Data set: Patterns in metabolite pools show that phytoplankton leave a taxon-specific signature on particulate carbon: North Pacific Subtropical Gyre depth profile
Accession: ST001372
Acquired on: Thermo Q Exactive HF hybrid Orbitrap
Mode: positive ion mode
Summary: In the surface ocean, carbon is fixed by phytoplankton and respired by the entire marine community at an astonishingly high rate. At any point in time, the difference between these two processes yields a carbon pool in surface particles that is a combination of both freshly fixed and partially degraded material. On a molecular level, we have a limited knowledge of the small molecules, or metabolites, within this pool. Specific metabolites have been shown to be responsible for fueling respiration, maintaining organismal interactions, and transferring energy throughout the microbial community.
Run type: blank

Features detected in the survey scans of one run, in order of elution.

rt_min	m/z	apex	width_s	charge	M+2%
6.15	625.308	1.3e5	8	-	-
6.16	605.281	7.7e4	11	-	-
6.16	668.350	7.2e4	10	-	-
6.17	141.047	6.3e5	1	-	-
6.17	181.015	4.8e5	2	-	-
6.17	302.886	4.6e5	1	-	-
6.17	345.861	4.2e5	1	-	-
6.17	611.740	3.9e5	1	-	-
6.17	181.988	3.8e5	1	-	-
6.17	111.522	3.3e5	1	-	-
6.17	266.884	2.8e5	2	-	-
6.17	141.984	2.8e5	2	-	-
6.17	151.035	2.7e5	1	-	-
6.17	286.399	2.7e5	2	-	-
6.17	186.981	2.6e5	1	-	-
6.17	304.385	2.6e5	1	2	-
6.17	104.031	2.5e5	323	-	-
6.17	132.035	2.3e5	2	-	-
6.17	127.039	2.3e5	1	-	-
6.17	111.520	2.1e5	1	-	-
6.17	113.017	2.1e5	1	-	-
6.17	227.936	2.0e5	1	-	-
6.17	269.912	1.9e5	2	-	-
6.17	199.986	1.9e5	7	-	-
6.17	151.092	1.8e5	1	-	-
6.17	183.010	1.7e5	2	-	-
6.17	362.348	1.7e5	1	-	-
6.17	301.889	1.7e5	2	-	-
6.17	228.008	1.7e5	1	-	-
6.17	90.507	1.7e5	1	-	-
6.17	322.400	1.4e5	1	-	-
6.17	273.400	1.3e5	2	-	-
6.17	143.034	1.3e5	1	-	-
6.17	344.863	1.3e5	1	-	-
6.17	287.898	1.3e5	2	-	-
6.17	149.956	1.2e5	2	-	-
6.17	144.102	1.2e5	1	-	-
6.17	169.472	1.2e5	2	-	-
6.17	133.530	1.2e5	2	-	-
6.17	215.983	1.1e5	1	-	-
6.17	324.397	1.1e5	2	-	-
6.17	144.066	1.1e5	1	-	-
6.17	118.087	1.1e5	1	-	-
6.17	125.071	1.0e5	1	-	-
6.17	192.062	9.6e4	1	-	-
6.17	189.985	9.2e4	2	-	-
6.17	271.412	9.2e4	1	-	-
6.17	325.348	9.2e4	2	-	-
6.17	96.045	8.8e4	1	-	-
6.17	150.085	8.8e4	2	-	-
6.17	345.895	7.2e4	2	-	-
6.17	197.047	7.2e4	3	-	-
6.17	91.505	7.1e4	2	-	-
6.17	171.006	6.7e4	76	-	-
6.17	317.900	6.3e4	3	-	-
6.17	112.519	5.9e4	7	-	-
6.17	195.550	5.6e4	22	-	-
6.17	142.086	5.4e4	2	-	-
6.17	96.053	5.3e4	5	-	-
6.17	158.118	5.3e4	7	-	-
6.18	536.824	5.6e5	2	1	-
6.18	535.839	5.2e5	1	-	-
6.18	198.017	3.0e5	2	-	-
6.18	531.845	2.5e5	2	-	-
6.18	490.818	2.2e5	2	-	-
6.18	507.844	2.2e5	1	-	-
6.18	188.564	1.9e5	51	-	-
6.18	168.484	1.9e5	2	-	-
6.18	212.446	1.7e5	1	-	-
6.18	466.818	1.6e5	1	-	-
6.18	467.802	1.5e5	1	-	-
6.18	102.533	1.4e5	336	-	-
6.18	506.834	1.3e5	2	-	-
6.18	495.797	1.2e5	2	-	-
6.18	509.813	1.1e5	1	-	-
6.18	534.828	1.0e5	1	-	-
6.18	328.916	9.9e4	4	-	-
6.18	340.916	8.7e4	2	-	-
6.18	215.090	8.6e4	45	-	-
6.18	481.818	8.5e4	2	-	-
6.18	273.894	7.5e4	2	-	-
6.18	527.850	5.8e4	2	-	-
6.18	225.988	5.3e4	3	-	-
6.18	173.989	5.1e4	4	-	-
6.19	294.000	1.3e5	12	-	-
6.19	131.035	8.3e4	13	-	-
6.20	110.521	3.6e5	9	-	-
6.20	197.020	1.6e5	7	-	-
6.20	194.022	1.4e5	8	-	-
6.20	295.154	6.1e4	4	-	-
6.20	155.991	2.4e5	7	1	-
6.20	397.148	1.2e5	3	-	-
6.20	392.192	1.0e5	3	-	-
6.20	155.988	7.8e4	6	-	-
6.20	420.223	6.7e4	3	-	-
6.20	90.009	5.8e4	2	-	-
6.21	156.991	6.3e5	4	-	-
6.21	144.138	9.6e4	4	-	-
6.21	195.050	5.9e4	7	-	-
6.22	110.519	2.2e5	13	-	-
6.22	215.980	1.2e5	9	-	-
6.22	445.207	9.5e4	9	-	-
6.22	131.035	8.4e4	5	-	-
6.22	236.165	7.6e4	4	-	-
6.22	90.009	5.1e4	2	-	-
6.22	508.276	3.2e5	8	1	-
6.22	141.047	2.4e5	2	-	-
6.22	485.200	1.9e5	4	1	-
6.22	494.260	1.6e5	9	-	-
6.22	721.329	1.5e5	14	-	-
6.22	111.541	1.5e5	1	-	-
6.22	157.029	1.4e5	55	-	-
6.22	480.245	1.1e5	5	-	-
6.22	586.308	1.1e5	2	-	-
6.22	471.185	1.0e5	8	1	-
6.22	171.035	1.0e5	201	-	-
6.22	462.176	9.9e4	7	2	-
6.22	399.229	9.4e4	2	2	-
6.22	885.397	8.7e4	8	-	-
6.22	867.387	8.0e4	6	1	-
6.22	463.218	7.4e4	3	-	-
6.22	591.264	6.9e4	3	-	-
6.22	633.276	6.6e4	17	1	-
6.22	780.423	6.0e4	2	-	-
6.22	470.162	5.3e4	6	2	-
6.22	401.706	5.2e4	2	-	-
6.23	431.192	8.5e4	8	-	-
6.23	109.524	8.2e4	2	-	-
6.23	738.355	8.0e4	16	1	-
6.24	434.151	1.2e5	7	2	-
6.26	795.366	2.2e5	8	-	-
6.26	180.073	5.1e4	51	-	-
6.27	813.376	2.5e5	7	1	13
6.27	830.403	1.7e5	7	1	-
6.28	426.165	2.4e5	7	2	-
6.28	835.358	1.2e5	8	1	-
6.28	796.369	9.3e4	8	-	-
6.30	543.243	6.7e4	13	-	-
6.30	361.197	5.4e4	2	-	-
6.32	156.991	3.9e5	7	-	-
6.32	566.318	7.4e4	10	1	-
6.32	380.141	6.8e4	15	2	-
6.34	545.260	5.3e4	11	-	-
6.34	140.021	2.4e5	342	-	-
6.35	579.302	9.1e4	10	-	-
6.35	624.360	2.9e5	9	1	-
6.35	601.284	2.3e5	8	1	-
6.35	596.329	1.2e5	8	1	-
6.35	703.318	7.1e4	25	1	-
6.35	216.160	5.0e4	3	-	-
6.36	296.141	1.2e5	2	-	-
6.36	626.339	1.2e5	10	1	-
6.36	563.271	9.5e4	11	1	-
6.36	561.292	8.5e4	9	1	-
6.37	136.062	5.6e5	1	-	-
6.37	111.021	5.3e5	2	-	-
6.37	141.047	3.9e5	1	-	-
6.37	127.039	1.9e5	1	-	-
6.37	110.060	1.0e5	2	-	-
6.37	96.045	9.9e4	1	-	-
6.37	126.055	9.7e4	2	-	-
6.37	542.282	5.2e4	3	-	-
6.37	216.095	5.1e4	24	-	-
6.37	603.264	8.6e4	12	1	-
6.37	534.292	5.5e4	10	-	-
6.38	145.035	2.5e5	480	-	-
6.39	536.308	1.6e5	8	1	-
6.39	599.268	1.6e5	8	1	-
6.39	559.276	9.3e4	9	1	-
6.39	468.176	9.0e4	15	-	-
6.39	594.313	8.0e4	10	1	-
6.39	601.248	5.3e4	12	-	-
6.39	622.344	1.8e5	8	1	-
6.39	513.232	9.9e4	10	-	-
6.40	364.197	2.0e5	3	1	-
6.40	369.152	8.3e4	3	-	-
6.41	442.208	1.1e5	3	1	-
6.41	624.324	8.3e4	11	1	-
6.42	897.398	5.2e4	14	-	-
6.42	476.162	5.4e4	15	-	-
6.44	652.355	6.4e4	11	1	-
6.45	111.021	5.9e5	3	-	-
6.45	879.387	5.5e4	16	-	-
6.48	156.991	5.6e5	4	-	-
6.48	275.889	1.3e5	7	-	-
6.48	287.397	1.3e5	7	-	-
6.48	767.371	1.3e5	9	1	-
6.48	784.397	1.0e5	9	-	-
6.48	178.991	9.0e4	694	-	-
6.48	270.910	8.8e4	6	-	-
6.48	629.279	7.1e4	12	-	-
6.48	411.149	7.1e4	6	2	-
6.48	302.886	5.9e4	8	-	-
6.48	735.345	5.9e4	10	-	-
6.48	749.360	1.0e5	9	-	-
6.48	809.382	5.5e4	10	-	-
6.48	464.250	5.0e4	6	-	-
6.49	136.062	4.3e5	1	-	-
6.49	141.047	3.1e5	1	-	-
6.49	201.131	7.1e4	18	-	-
6.49	226.012	6.8e4	6	-	-
6.50	403.162	1.1e5	8	-	-
6.50	755.371	9.6e4	8	-	-
6.50	789.353	8.5e4	10	-	-
6.50	798.413	6.8e4	12	1	-
6.50	717.332	5.7e4	9	-	-
6.51	800.429	1.8e5	8	1	13
6.51	775.337	1.3e5	11	1	-
6.51	772.397	1.2e5	8	1	-
6.51	737.360	8.7e4	8	-	-
6.51	397.163	8.2e4	8	-	-
6.51	751.339	5.6e4	10	-	-
6.51	827.392	5.3e4	9	1	-
6.51	777.353	2.8e5	8	1	9
6.51	405.149	4.9e4	7	-	-
6.52	614.339	6.3e5	3	1	7
6.52	304.118	2.3e5	3	2	-
6.52	102.128	5.0e4	26	-	-
6.53	312.104	1.3e5	3	2	-
6.53	228.933	1.1e5	7	-	-
6.53	701.300	8.6e4	11	1	-
6.53	359.136	6.1e4	8	-	-
6.55	679.318	1.2e5	9	1	-
6.55	527.208	7.6e4	6	2	-
6.55	661.307	7.1e4	10	-	-
6.55	363.181	6.6e4	3	-	-
6.55	136.062	5.6e5	1	-	-
6.55	303.884	3.9e5	7	-	-
6.55	141.047	3.6e5	1	-	-
6.55	508.829	1.7e5	7	1	-
6.55	190.983	1.6e5	8	-	-
6.55	127.039	1.5e5	1	-	-
6.55	126.055	1.1e5	2	-	-
6.55	499.183	1.1e5	8	2	-
6.55	536.824	9.6e4	6	-	-
6.55	110.060	9.1e4	2	-	-
6.55	494.812	6.0e4	8	-	-
6.55	490.818	5.8e4	3	-	-
6.55	531.845	5.6e4	8	-	-
6.56	491.197	1.8e5	7	2	-
6.56	450.234	6.8e4	5	-	-
6.56	387.165	5.1e4	4	-	-
6.57	696.345	9.0e4	10	1	-
6.60	143.011	1.2e5	344	-	-
6.62	136.062	3.6e5	2	-	-
6.62	141.047	2.6e5	2	-	-
6.63	167.999	1.1e5	563	-	-
6.63	445.173	8.8e4	11	-	-
6.63	851.392	7.8e4	16	-	-
6.63	131.035	6.7e4	5	-	-
6.63	868.418	5.1e4	13	-	-
6.65	156.991	2.9e5	3	-	-
6.65	580.334	5.1e4	10	-	-
6.66	231.116	8.9e4	1	-	-
6.66	110.060	7.4e4	2	-	-
6.66	578.318	5.2e4	7	-	-
6.66	136.062	5.7e5	1	-	-
6.66	141.047	4.1e5	1	1	-
6.66	556.297	3.1e5	2	1	-
6.66	127.039	1.3e5	2	-	-
6.66	561.253	9.8e4	2	1	-
6.66	126.055	7.6e4	4	-	-
6.66	209.202	6.3e4	38	-	-
6.67	833.381	6.0e4	20	-	-
6.69	164.107	8.3e4	9	-	-
6.69	187.115	5.6e4	4	-	-
6.71	724.376	6.7e4	11	1	-
6.71	709.365	6.0e4	10	-	-
6.72	374.160	5.0e4	10	-	-
6.73	754.423	1.8e5	10	1	13
6.73	729.332	1.2e5	9	1	-
6.73	673.306	5.5e4	15	-	-
6.73	691.355	5.2e4	10	-	-
6.73	731.347	2.0e5	10	-	-
6.73	752.407	1.1e5	8	1	-
6.73	533.208	8.7e4	12	-	-
6.73	763.340	5.9e4	15	-	-
6.75	111.021	3.8e5	3	-	-
6.75	141.047	2.3e5	1	-	-
6.76	732.351	7.3e4	10	-	-
6.76	156.991	2.3e5	2	-	-
6.76	726.392	9.8e4	10	-	-
6.76	715.316	7.7e4	12	-	-
6.76	756.403	5.9e4	11	1	-
6.77	733.327	6.8e4	11	1	-
6.78	468.194	9.3e4	9	2	-
6.78	170.469	6.7e4	10	-	-
6.78	462.194	8.0e4	7	-	-
6.78	754.387	6.2e4	12	1	-
6.79	260.150	6.4e4	29	-	-
6.79	136.062	5.0e5	1	-	-
6.79	104.071	3.9e5	1	-	-
6.79	141.047	3.2e5	1	-	-
6.79	127.039	1.3e5	2	-	-
6.79	231.116	9.9e4	2	-	-
6.79	126.055	9.0e4	1	-	-
6.79	143.034	8.6e4	2	-	-
6.79	144.066	8.2e4	1	-	-
6.79	114.055	7.8e4	2	-	-
6.79	118.087	7.4e4	2	-	-
6.79	169.123	4.9e4	9	-	-
6.80	885.434	5.4e4	8	1	-
6.80	592.239	5.2e4	7	-	-
6.81	442.338	1.1e5	8	1	-
6.81	759.342	7.9e4	14	1	-
6.81	693.334	7.0e4	10	1	-
6.81	131.035	6.8e4	11	-	-
6.81	782.418	5.2e4	10	1	-
6.81	643.295	1.3e5	10	-	-
6.81	303.884	9.8e4	8	-	-
6.81	363.181	6.2e4	3	-	-
6.82	291.159	1.5e5	3	1	-
6.82	556.229	1.3e5	8	2	-
6.83	111.021	4.5e5	4	-	-
6.84	564.215	6.8e4	7	-	-
6.84	641.279	6.3e4	8	1	-
6.84	666.371	1.2e5	9	-	-
6.84	831.364	9.6e4	13	-	-
6.84	638.339	7.3e4	9	-	-
6.84	664.355	5.4e4	8	1	-
6.84	791.370	5.4e4	21	1	-
6.85	136.062	4.0e5	2	-	-
6.85	141.047	2.7e5	1	-	-
6.85	127.039	1.1e5	2	-	-
6.86	143.034	8.0e4	2	-	-
6.86	826.408	7.1e4	11	-	-
6.87	809.382	7.7e4	11	1	-
6.88	298.157	8.9e4	3	1	-
6.88	302.212	2.8e5	3	-	-
6.89	301.179	7.5e4	3	-	-
6.89	424.168	6.1e4	10	2	-
6.90	134.090	9.2e4	3	-	-
6.90	133.084	6.4e4	3	-	-
6.93	131.035	6.2e4	4	-	-
6.94	163.076	1.4e5	3	-	-
6.94	261.110	1.0e5	3	-	-
6.94	598.239	8.3e4	13	2	-
6.94	410.218	6.2e4	3	-	-
6.95	393.191	7.0e4	3	-	-
6.95	510.205	5.9e4	14	2	-
6.96	657.272	5.6e4	9	2	-
6.96	456.317	6.8e4	5	-	-
6.99	136.062	5.2e5	1	-	-
6.99	141.047	3.5e5	1	-	-
6.99	127.039	3.4e5	1	-	-
6.99	110.061	1.8e5	1	-	-
6.99	143.034	1.2e5	1	-	-
6.99	96.045	1.1e5	1	-	-
6.99	126.055	1.0e5	1	-	-
6.99	112.076	6.9e4	1	-	-
6.99	138.055	4.9e4	3	-	-
7.00	861.411	1.7e5	10	1	15
7.00	856.455	8.4e4	10	-	-
7.00	884.486	8.2e4	10	1	-
7.00	860.398	5.2e4	8	-	-
7.00	621.260	1.0e5	8	1	-
7.00	103.032	7.7e4	292	-	-
7.00	338.091	6.5e4	5	-	-
7.01	156.991	2.6e5	3	-	-
7.02	241.104	7.4e4	3	-	-
7.02	663.285	5.1e4	3	-	-
7.02	439.191	5.0e4	9	-	-
7.02	192.139	2.0e5	4	1	-
7.02	658.329	1.4e5	5	1	-
7.02	803.369	6.7e4	13	-	-
7.03	859.395	8.4e4	10	-	-
7.03	527.226	5.5e4	9	2	-
7.03	392.192	1.6e5	3	-	-
7.03	533.226	7.8e4	9	-	-
7.03	845.379	7.4e4	15	1	-
7.03	397.147	6.4e4	3	-	-
7.03	621.762	5.7e4	8	-	-
7.03	839.429	5.7e4	9	1	-
7.04	629.246	5.5e4	7	2	-
7.04	561.268	4.9e4	2	-	-
7.05	156.991	3.9e5	2	-	-
7.05	136.062	2.8e5	2	-	-
7.05	141.047	1.5e5	3	-	-
7.05	284.186	5.4e4	3	-	-
7.06	261.110	1.7e5	3	1	-
7.06	239.128	1.5e5	3	1	-
7.06	163.076	1.1e5	4	-	-
7.06	298.157	8.6e4	3	-	-
7.07	863.389	5.8e4	11	-	-
7.08	111.021	4.4e5	2	-	-
7.08	889.406	5.4e4	12	1	-
7.09	771.342	5.8e4	10	-	-
7.09	823.397	5.7e4	11	1	-
7.09	575.236	5.2e4	12	-	-
7.11	489.200	5.2e4	11	2	-
7.12	111.021	5.7e5	2	-	-
7.12	773.358	1.1e5	11	-	-
7.14	454.302	5.8e4	6	1	-
7.14	774.361	5.7e4	10	1	-
7.15	316.228	7.6e4	3	-	-
7.15	111.021	5.1e5	3	-	-
7.16	265.180	5.4e4	2	-	-
7.16	328.212	5.4e4	2	-	-
7.16	561.268	9.6e4	2	1	-
7.16	796.434	7.6e4	10	-	-
